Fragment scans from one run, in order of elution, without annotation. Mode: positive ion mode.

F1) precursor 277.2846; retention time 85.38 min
146.096;100
132.094;31
259.151;11
203.073;5
277.288;4
221.144;3
260.196;2

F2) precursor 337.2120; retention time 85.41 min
319.261;100
279.213;18
320.265;10
301.223;10
277.280;9
265.137;9
123.108;8
291.298;7
109.133;7
253.188;6

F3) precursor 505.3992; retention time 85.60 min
487.523;100
488.399;44
445.287;36
447.365;26
469.548;16
417.300;16
497.071;16
281.121;15
282.967;12
431.237;12

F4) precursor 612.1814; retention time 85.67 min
357.066;100
355.068;61
356.069;37
221.083;23
149.044;15
299.061;15
239.094;14
285.008;13
417.033;12
301.058;11

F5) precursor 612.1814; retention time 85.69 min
357.066;100
355.100;59
356.084;38
595.431;14
579.124;9
594.539;7
373.123;6
221.095;5
281.110;5
593.584;3

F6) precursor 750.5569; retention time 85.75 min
732.919;100
364.288;66
626.721;52
733.854;35
387.201;35
390.408;28
665.409;22
361.301;20
692.796;19
690.748;19

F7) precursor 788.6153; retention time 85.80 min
184.063;100
770.875;30
603.624;21
771.829;14
728.746;10
770.081;9
185.074;6
703.435;6
647.718;5
745.571;3

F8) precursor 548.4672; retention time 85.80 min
133.086;100
120.994;64
490.335;44
109.101;42
97.101;41
369.966;39
261.318;38
522.104;37
302.930;36
326.810;35

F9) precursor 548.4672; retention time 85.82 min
531.508;100
475.497;84
530.535;70
488.451;27
489.335;15
490.473;13
539.636;11
463.372;11
491.427;10
513.433;9

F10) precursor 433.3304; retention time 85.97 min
320.978;100
322.947;73
289.082;32
415.398;31
275.090;30
416.333;23
141.103;17
319.024;15
127.029;14
211.021;12

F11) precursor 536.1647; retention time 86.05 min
299.061;100
281.050;61
415.035;55
149.044;42
476.869;20
359.027;16
344.975;13
167.055;12
503.106;10
221.083;10

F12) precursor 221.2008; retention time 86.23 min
221.200;100
160.926;1
165.054;1

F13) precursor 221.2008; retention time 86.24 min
203.234;100
161.198;37
165.188;23
193.196;17
179.191;12
177.185;12
175.192;11
150.997;9
149.108;9
136.177;8

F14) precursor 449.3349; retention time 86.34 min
431.337;100
290.095;56
291.165;45
142.124;30
141.119;23
288.972;21
391.300;21
308.302;17
389.313;16
413.483;13

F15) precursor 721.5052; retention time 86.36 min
703.909;100
595.506;52
703.245;47
184.112;34
704.781;29
661.583;29
663.582;27
597.684;21
662.633;17
660.843;15

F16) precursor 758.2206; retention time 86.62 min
184.073;100
299.061;22
149.044;19
359.027;16
281.050;12
341.017;10
415.035;10
221.083;9
225.042;9
355.069;8

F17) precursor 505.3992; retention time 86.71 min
487.426;100
445.351;33
497.064;29
488.444;18
447.336;14
431.352;12
446.269;11
282.235;9
461.377;9
469.464;9

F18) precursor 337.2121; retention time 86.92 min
109.101;100
123.116;84
95.085;81
151.148;59
135.117;58
179.027;47
280.270;41
157.180;38
318.977;37
91.009;36

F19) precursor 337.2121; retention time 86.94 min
319.248;100
277.210;14
320.227;13
291.312;11
249.302;9
295.302;9
283.301;9
301.309;8
279.184;8
245.118;5

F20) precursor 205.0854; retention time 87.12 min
149.156;100
163.189;36
187.223;33
188.051;26
121.149;16
147.096;15
173.179;14
164.115;13
170.809;5
188.919;4

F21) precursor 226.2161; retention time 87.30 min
167.159;100
166.131;98
208.149;32
150.120;27
209.228;18
141.172;17
168.170;10
123.129;9
184.209;7
180.184;6

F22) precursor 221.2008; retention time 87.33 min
221.200;100
160.926;1
165.054;1

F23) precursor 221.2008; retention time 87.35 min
203.259;100
165.152;30
161.129;28
179.126;19
136.136;15
193.131;15
125.130;12
180.098;8
194.134;7
123.100;7

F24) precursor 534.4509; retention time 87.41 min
516.545;100
517.490;67
474.299;31
475.139;26
449.262;20
476.484;20
296.332;15
329.219;15
460.498;13
268.320;12

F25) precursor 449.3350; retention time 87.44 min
431.472;100
291.210;54
290.183;53
141.179;33
432.366;24
289.130;20
309.184;17
413.479;16
433.224;15
403.418;10

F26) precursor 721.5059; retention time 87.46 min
703.726;100
704.737;48
661.611;46
184.028;43
595.487;38
597.642;30
662.594;29
703.024;28
647.508;26
636.303;16

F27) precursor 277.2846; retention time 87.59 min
146.109;100
132.129;34
259.240;12
203.098;4
260.177;3
221.146;3
235.124;2

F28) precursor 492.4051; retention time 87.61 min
474.442;100
447.458;91
475.425;63
432.293;24
434.258;22
450.437;17
448.405;16
419.502;15
483.827;14
405.343;14

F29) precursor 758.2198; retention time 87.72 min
184.073;100
299.060;25
359.027;17
149.044;17
281.050;14
415.035;9
221.083;9
225.042;9
355.068;9
341.017;8

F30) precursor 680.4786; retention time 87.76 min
662.811;100
663.591;78
624.547;31
622.709;22
662.042;17
620.644;17
593.926;14
619.563;10
606.420;10
586.354;9

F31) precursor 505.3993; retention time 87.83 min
487.417;100
505.400;97
496.942;27
488.424;27
445.406;25
281.123;14
431.326;12
420.193;12
447.432;10
459.652;9

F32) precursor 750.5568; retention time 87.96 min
732.819;100
390.353;41
387.414;29
364.392;28
692.617;27
626.723;26
690.826;25
714.694;16
392.481;15
733.836;15

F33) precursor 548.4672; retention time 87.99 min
133.085;100
123.116;70
120.996;57
530.501;51
474.876;47
379.941;43
135.154;43
258.007;42
352.039;42
130.020;42

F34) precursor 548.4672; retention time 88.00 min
530.565;100
531.506;95
475.439;61
489.375;32
488.428;17
463.339;13
513.512;12
529.882;12
490.587;12
462.266;10

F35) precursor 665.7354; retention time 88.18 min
665.734;100
352.392;10
353.396;5
646.719;5
647.724;5
356.387;1
357.391;1

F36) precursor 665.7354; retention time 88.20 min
609.481;100
647.887;45
646.979;32
608.554;27
648.798;23
553.406;10
610.474;6
630.688;6
483.434;5
607.793;4

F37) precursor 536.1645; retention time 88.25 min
299.061;100
281.050;60
415.035;56
149.044;42
476.868;19
359.027;16
344.975;12
167.055;12
221.083;11
223.063;10

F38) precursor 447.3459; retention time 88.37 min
289.106;100
141.071;62
307.176;28
85.074;10
99.085;10
431.019;6
148.957;4

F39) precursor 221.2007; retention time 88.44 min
221.201;100
160.926;1
193.122;1
165.054;1

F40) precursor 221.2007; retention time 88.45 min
165.193;100
175.214;59
150.182;44
123.085;38
178.185;30
179.221;22
124.984;10
159.053;7

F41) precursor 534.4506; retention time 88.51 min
516.617;100
517.432;53
474.297;34
475.158;23
490.501;21
449.416;14
385.296;13
447.477;13
402.410;11
476.400;11

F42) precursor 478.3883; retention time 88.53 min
460.443;100
461.440;63
420.451;24
418.235;24
419.245;16
443.400;13
437.237;11
442.490;11
435.734;10
459.398;9

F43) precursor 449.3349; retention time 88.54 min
149.023;100
123.117;61
150.027;54
109.100;51
209.232;30
265.296;29
224.846;29
151.029;28
148.028;25
174.966;25

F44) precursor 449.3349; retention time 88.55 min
431.473;100
290.204;91
291.244;83
142.122;47
141.087;44
308.276;26
389.331;23
143.167;20
289.237;20
391.401;20

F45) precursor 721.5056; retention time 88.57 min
704.515;100
703.769;97
702.907;71
595.453;66
183.965;61
661.733;60
663.714;32
686.655;32
636.475;29
661.096;29

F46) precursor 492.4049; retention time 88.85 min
474.432;100
447.373;74
475.407;51
432.328;26
433.435;18
457.380;14
434.313;11
343.232;11
456.435;11
405.136;10

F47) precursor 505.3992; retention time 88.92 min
487.497;100
445.393;29
496.846;28
488.414;18
283.147;15
447.485;14
469.510;13
417.335;13
281.064;12
431.183;9

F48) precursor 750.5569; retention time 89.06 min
732.735;100
364.269;71
390.348;59
626.812;52
690.722;46
733.834;31
392.147;31
387.325;23
386.718;22
361.358;21

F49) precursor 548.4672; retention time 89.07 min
133.086;100
306.140;96
180.915;79
106.902;73
305.139;72
109.101;62
167.977;61
106.998;59
473.923;58
405.047;56

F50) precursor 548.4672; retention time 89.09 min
530.562;100
531.489;92
475.282;78
488.536;25
540.062;20
489.476;19
513.548;17
512.529;17
490.518;17
529.896;13

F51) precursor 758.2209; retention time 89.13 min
184.073;100
299.061;25
359.027;17
415.035;15
149.044;14
281.050;13
355.068;12
221.083;9
341.016;9
429.088;7

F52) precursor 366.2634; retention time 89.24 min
348.406;100
349.374;72
309.176;24
306.225;21
307.320;18
280.961;17
330.359;17
339.758;15
331.226;15
320.319;14

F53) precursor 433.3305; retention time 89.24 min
98.984;100
210.949;27
208.952;22
320.918;5
212.946;3
322.916;2
149.023;2

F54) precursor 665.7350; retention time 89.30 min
609.535;100
647.864;43
646.957;29
608.616;23
648.796;22
553.437;11
552.490;7
630.747;7
610.501;5
605.505;5

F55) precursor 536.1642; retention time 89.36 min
299.061;100
281.050;58
415.035;55
149.044;41
476.868;17
359.027;16
344.975;12
167.055;11
223.063;9
503.105;9

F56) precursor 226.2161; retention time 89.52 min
166.062;100
167.078;91
208.120;24
150.062;24
100.029;21
141.052;17
209.210;15
184.139;7
169.171;6
123.092;5

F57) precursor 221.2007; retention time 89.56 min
203.141;100
161.128;19
175.217;17
163.194;10
193.161;10
137.097;6
133.172;4
180.176;4
150.163;3
125.124;3

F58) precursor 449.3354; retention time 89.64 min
149.023;100
109.101;84
150.027;78
123.117;76
367.392;45
315.667;42
261.005;41
346.311;39
302.038;38

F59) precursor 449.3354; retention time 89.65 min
431.444;100
291.239;45
290.266;42
141.078;27
432.503;24
142.171;22
289.221;19
391.444;17
308.271;16
361.399;14

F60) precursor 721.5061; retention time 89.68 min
703.614;100
184.068;50
661.726;37
704.699;33
702.627;31
663.056;30
685.764;28
595.444;23
597.496;20
686.750;20

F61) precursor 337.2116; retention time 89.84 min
319.379;100
277.286;22
320.285;13
301.276;12
295.298;9
252.089;9
279.246;8
291.332;7
293.260;7
253.184;7

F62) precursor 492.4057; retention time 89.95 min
447.339;100
474.427;98
432.292;34
475.525;30
434.323;20
433.296;20
483.422;19
343.290;15
405.367;12
404.416;9

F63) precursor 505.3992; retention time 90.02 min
487.575;100
496.891;35
445.412;26
283.119;22
488.706;19
447.427;17
469.550;17
417.313;17
446.216;10
404.248;6

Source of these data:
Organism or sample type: Homo sapiens
Acquired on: LTQ Orbitrap Velos
Treatment: icMERS-CoV infection
Material: primary lung fibroblasts
Time: 36 h
Method: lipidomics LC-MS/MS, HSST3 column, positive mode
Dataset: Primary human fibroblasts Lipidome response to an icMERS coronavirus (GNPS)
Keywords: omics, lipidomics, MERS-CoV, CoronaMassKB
